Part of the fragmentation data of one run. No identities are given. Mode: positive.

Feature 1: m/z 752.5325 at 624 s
MAJOR [above 20% of base peak]	117.0910 175.1338 186.1321 247.8301 261.8440 489.3138 496.3381 518.3500 525.3436 525.8566 576.3878 726.1690 726.8066 737.5121 749.5178 749.8348 750.1641 750.5102

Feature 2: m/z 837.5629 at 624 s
MINOR [below 20%]	291.8541 598.8869 606.8999 725.4858 725.8326 726.1823 756.5966 784.2000 788.8682 789.2032 810.3539 817.5331 833.2294 833.5236 834.6046 835.5750
MAJOR [above 20% of base peak]	835.9075 837.5656

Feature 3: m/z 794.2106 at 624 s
MINOR [below 20%]	197.1148 211.0744 257.1543 365.2449 505.3400 740.4899 744.8432 759.1453 774.8639 775.1829 790.8781 791.5834 792.5350
MAJOR [above 20% of base peak]	774.1971 774.5331 790.2076 790.5359 794.2134

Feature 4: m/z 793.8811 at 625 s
MINOR [below 20%]	99.0784 157.1205 175.1314 431.7799 645.3899 740.5161 741.5297 774.1873 774.5752 790.4768 791.8983
MAJOR [above 20% of base peak]	774.5285 774.8663 789.5380 789.8737 790.2106 792.2073 793.8788

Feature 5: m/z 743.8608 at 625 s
MINOR [below 20%]	117.0917 166.1282 267.1749 487.3286 525.3536 661.4517 677.4315 725.4967 725.8294 726.1637 726.4960 738.1769 741.0457 741.1772
MAJOR [above 20% of base peak]	740.1705 740.5052 740.8359 741.5165

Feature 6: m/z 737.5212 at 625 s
MINOR [below 20%]	81.0265 247.8307 267.1717 285.2169 305.8755 313.2000 371.2355 467.3192 554.3683 611.9175
MAJOR [above 20% of base peak]	325.2202 582.3843 619.4020 734.0334 734.8208 735.1668 735.5012 735.8220

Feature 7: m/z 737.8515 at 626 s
MINOR [below 20%]	227.8108 233.1722 264.1790 409.2696 583.3987 734.5231
MAJOR [above 20% of base peak]	115.0732 117.0916 186.1232 248.1656 437.2802 438.2892 467.3130 734.0277 734.8254 735.1583 735.4990 735.8334

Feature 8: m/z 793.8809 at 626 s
MINOR [below 20%]	117.0883 737.5027 740.1803 740.5063 774.1799 774.5280 775.2164 789.5496 790.2025 790.5357 790.5764 791.0737 791.5394 791.8824 792.2213
MAJOR [above 20% of base peak]	774.8686 789.8698 793.8774

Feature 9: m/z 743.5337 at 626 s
MINOR [below 20%]	213.1117 215.1481 267.1752 338.2457 467.3064 555.3853 612.4228 621.4309 725.4839 739.8326 741.0206 741.5195 741.8563
MAJOR [above 20% of base peak]	725.8196 740.1718 740.5046 740.8422 741.1673

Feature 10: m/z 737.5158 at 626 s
MAJOR [above 20% of base peak]	117.0912 215.1492 233.1767 248.1630 273.1897 305.8714 383.2622 409.2654 438.2853 467.3132 496.3311 496.8378 525.3444 554.3726 734.8276 735.1658 735.5005 735.8360

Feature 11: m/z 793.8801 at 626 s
MINOR [below 20%]	172.0592 219.1589 569.3886 650.4227 691.8646 740.8375 745.1731 745.8380 774.2007 774.5298 779.5317 789.2011 789.5474 790.1994 791.5123 792.2180
MAJOR [above 20% of base peak]	789.8698 793.8746

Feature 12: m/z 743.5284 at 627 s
MINOR [below 20%]	117.0897 175.1316 186.1266 231.1579 267.1729 383.2657 554.3625 563.3785 619.4040 725.8359 729.4792 741.3113
MAJOR [above 20% of base peak]	380.2475 740.1746 740.5042 740.8383 741.1818 741.5082

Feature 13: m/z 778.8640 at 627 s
MINOR [below 20%]	175.1322 409.7892 487.3442 725.4947 725.8173 759.5311 759.8519 774.1957 775.0811 775.8575 776.4993 776.5695 777.0573
MAJOR [above 20% of base peak]	774.5303 774.8628 775.2002 775.5302 778.8707

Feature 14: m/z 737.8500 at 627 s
MAJOR [above 20% of base peak]	117.0924 175.1339 233.1760 244.1663 247.8288 305.8655 325.2156 409.2652 438.2898 495.3170 496.3353 680.4622 734.5184 734.8430 735.1125 735.4893 735.8311 736.1749

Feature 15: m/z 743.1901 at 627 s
MINOR [below 20%]	99.0777 233.1709 505.3339
MAJOR [above 20% of base peak]	117.0937 244.1622 286.8581 305.8772 561.3757 563.3762 679.4619 739.5220 740.1733 740.2418 740.5013 740.8401 741.1544 741.5311 743.2007

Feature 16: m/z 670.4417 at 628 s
MAJOR [above 20% of base peak]	158.9665 180.1077 217.1143 238.8054 261.1342 432.2719 603.5021 626.9948 666.7786 666.9377 667.1940 667.4416 667.5511 667.6943 667.7906 668.5517 668.6042 670.4493

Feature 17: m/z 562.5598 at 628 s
MINOR [below 20%]	129.9876 197.0830 199.1245 239.0050 279.2784 315.9620 338.9974 345.2431 349.2006 392.9709 395.1342 525.8458 559.2267
MAJOR [above 20% of base peak]	281.2962 282.2779 559.5159 560.5193 562.5673

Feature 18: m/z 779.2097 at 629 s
MINOR [below 20%]	445.2827 726.1594 760.1792 775.5945 775.8798 776.0599 776.5515
MAJOR [above 20% of base peak]	725.4893 725.8353 759.5178 759.8491 760.5248 774.8699 775.1959 775.5318 777.0354 777.5510 779.2001

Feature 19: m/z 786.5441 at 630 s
MINOR [below 20%]	603.4270 748.0330
MAJOR [above 20% of base peak]	101.0949 356.7245 423.9494 438.2817 482.8206 495.3251 605.4056 744.8370 759.8481 760.1898 760.5171 783.5434 783.8591 784.1896 784.5380 786.5385
